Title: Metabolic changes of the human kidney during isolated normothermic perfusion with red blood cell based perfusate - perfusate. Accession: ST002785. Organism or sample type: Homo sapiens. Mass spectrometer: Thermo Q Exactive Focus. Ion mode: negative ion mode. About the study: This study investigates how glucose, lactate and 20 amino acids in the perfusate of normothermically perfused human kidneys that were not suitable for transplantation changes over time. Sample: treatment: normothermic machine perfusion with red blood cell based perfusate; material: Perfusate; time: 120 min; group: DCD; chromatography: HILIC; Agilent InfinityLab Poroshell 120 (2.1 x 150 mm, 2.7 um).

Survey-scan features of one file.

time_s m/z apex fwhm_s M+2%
89 169.050 8.7e4 13 -
89 317.036 8.0e4 2 -
89 155.071 8.0e4 5 -
89 542.318 7.3e4 2 -
89 441.395 5.7e4 3 -
89 325.238 5.5e4 4 -
89 285.028 4.3e4 12 -
90 420.419 2.0e5 2 -
90 508.743 1.9e5 1 -
90 249.186 1.7e5 2 -
90 538.642 1.6e5 2 -
90 169.087 1.6e5 6 -
90 349.352 1.5e5 2 -
90 536.627 1.3e5 2 -
90 357.013 1.2e5 4 -
90 243.036 1.1e5 7 -
90 509.605 1.0e5 1 -
90 211.134 8.9e4 8 -
90 397.332 8.0e4 3 -
90 137.024 7.1e4 5 -
90 211.097 6.9e4 10 -
90 494.437 6.6e4 2 -
90 282.994 6.2e4 3 -
90 173.072 5.9e4 29 -
90 295.097 5.8e4 11 -
90 247.171 5.8e4 1 -
90 197.031 5.6e4 5 -
90 169.123 2.3e5 2 -
90 447.348 2.1e5 2 -
90 248.080 1.9e5 2 -
90 449.364 1.7e5 2 -
90 295.227 1.6e5 2 -
90 138.019 1.5e5 20 -
90 222.315 1.5e5 1 -
90 143.071 1.5e5 3 -
90 183.139 1.5e5 2 -
90 302.984 1.4e5 2 -
90 223.170 1.3e5 2 -
90 313.238 1.3e5 3 -
90 299.370 1.3e5 2 -
90 195.139 1.2e5 4 -
90 226.018 1.2e5 2 -
90 197.154 1.2e5 3 -
90 425.363 1.2e5 2 -
90 329.152 1.1e5 2 -
90 145.051 1.0e5 3 -
90 335.367 9.7e4 1 -
90 167.107 9.0e4 3 -
90 577.483 8.5e4 2 -
90 287.222 8.4e4 1 -
90 215.165 8.1e4 2 -
90 452.992 8.1e4 3 -
90 173.082 7.5e4 2 -
90 372.073 7.3e4 2 -
90 511.400 7.2e4 2 -
90 217.145 6.9e4 3 -
90 250.343 6.2e4 2 -
90 473.364 5.8e4 2 -
90 237.149 5.7e4 5 -
90 435.347 5.1e4 1 -
90 539.431 2.6e5 2 -
90 467.374 2.6e5 2 -
90 309.172 2.6e5 5 -
90 221.154 2.5e5 2 -
90 465.359 1.7e5 2 -
90 421.070 1.5e5 2 -
90 213.150 1.5e5 2 -
90 311.223 1.5e5 2 -
90 495.406 1.4e5 2 -
90 463.343 1.3e5 2 -
90 493.390 1.2e5 2 -
90 220.146 1.2e5 2 -
90 575.468 1.1e5 2 -
90 519.405 1.1e5 2 -
90 591.462 1.0e5 2 -
90 517.390 9.8e4 2 -
90 447.134 8.5e4 2 -
90 173.118 8.4e4 5 -
90 439.343 8.2e4 2 -
90 182.028 7.5e4 2 -
90 183.102 7.5e4 4 -
90 449.254 6.4e4 2 -
90 249.151 6.0e4 2 -
90 229.144 5.9e4 3 -
90 434.992 5.6e4 3 -
90 483.369 5.5e4 2 -
90 303.039 5.5e4 3 -
90 226.987 5.0e4 2 -
90 243.160 4.0e4 4 -
91 185.118 2.1e5 4 -
91 537.416 2.0e5 2 -
91 130.059 1.5e5 15 -
91 573.452 9.4e4 2 -
91 180.066 8.6e4 3 -
91 243.196 8.3e4 2 -
91 343.212 7.7e4 2 -
91 253.145 7.6e4 2 -
91 491.375 6.8e4 2 -
91 437.327 6.7e4 2 -
91 348.104 6.2e4 17 -
91 489.358 5.9e4 2 -
91 371.244 5.8e4 2 -
91 185.082 5.6e4 18 -
91 287.082 1.3e5 12 -
91 183.015 1.3e5 14 -
91 288.075 1.3e5 14 -
91 370.060 1.1e5 14 -
91 308.060 9.4e4 13 -
91 555.154 8.3e4 10 -
91 96.976 7.9e4 10 -
91 147.066 5.6e4 16 -
91 117.056 5.6e4 17 -
91 306.014 5.3e4 13 -
91 99.006 1.4e5 15 -
91 75.009 9.7e4 10 -
91 123.989 6.9e4 15 -
92 117.019 4.7e4 17 -
92 123.012 4.1e4 3 -
92 114.020 4.0e4 16 -
92 226.066 3.4e4 14 -
92 98.972 4.0e4 9 -
92 801.031 2.9e4 7 -
93 159.869 6.1e4 27 -
93 164.056 5.2e4 18 -
93 147.946 5.1e4 11 -
93 167.983 2.9e4 15 -
93 121.039 1.1e5 27 -
94 125.900 7.7e4 9 -
94 223.037 3.5e4 7 -
94 123.902 2.1e5 23 -
94 186.077 8.1e4 23 -
94 83.025 5.0e4 14 -
94 214.047 3.9e4 13 -
94 172.098 3.8e4 14 -
95 332.084 1.0e5 21 -
95 183.934 9.5e4 15 -
95 173.009 5.8e4 14 -
95 148.906 5.7e4 11 -
95 304.078 5.3e4 10 -
95 235.953 4.4e4 10 -
95 147.005 3.7e4 16 -
95 157.872 2.2e5 26 -
95 247.990 1.1e5 13 -
95 235.974 6.0e4 17 -
95 169.025 4.9e4 9 -
95 180.879 3.2e4 11 -
95 146.908 1.2e5 13 -
95 145.098 3.8e4 11 -
95 173.957 2.9e4 12 -
96 156.991 2.5e5 24 -
96 185.045 6.4e4 15 -
96 221.905 6.2e4 12 -
96 153.992 3.6e4 24 -
96 185.996 3.2e4 23 -
96 253.877 1.7e5 12 -
96 219.907 1.5e5 13 -
96 162.982 5.0e4 26 -
96 214.022 3.8e4 24 -
96 113.022 1.1e5 15 -
97 160.914 3.6e4 13 -
97 254.961 3.3e4 12 -
97 176.817 1.4e5 10 -
97 324.877 5.6e4 9 -
98 137.035 1.2e5 17 -
98 113.097 1.0e5 7 -
98 428.103 7.5e4 14 -
98 199.824 5.0e4 8 -
98 123.027 4.3e4 14 -
98 101.024 1.2e5 22 -
98 263.074 1.1e5 12 -
98 140.919 6.4e4 15 -
98 168.053 5.4e4 23 -
98 201.822 4.9e4 11 -
98 450.085 3.0e4 10 -
98 274.820 6.0e4 9 -
98 201.113 4.6e4 9 -
98 300.094 4.0e4 12 -
98 268.031 3.6e4 12 -
98 326.875 3.2e4 10 -
99 242.176 1.9e5 8 -
99 103.040 1.6e5 19 -
99 368.081 1.5e5 15 -
99 180.813 9.1e4 10 -
99 143.021 7.2e4 17 -
99 85.029 6.3e4 25 -
99 143.035 4.8e4 13 -
99 118.005 4.5e4 25 -
99 197.031 3.8e4 8 -
99 311.223 3.7e4 8 -
99 186.973 3.3e4 14 -
99 145.970 3.0e4 8 -
99 234.976 2.0e5 19 -
99 178.815 2.0e5 10 -
99 360.115 8.6e4 17 -
99 92.034 8.1e4 22 -
99 236.971 7.1e4 17 -
99 223.020 6.9e4 13 -
99 232.979 5.0e4 13 -
99 272.822 3.7e4 9 -
99 224.096 3.3e4 19 -
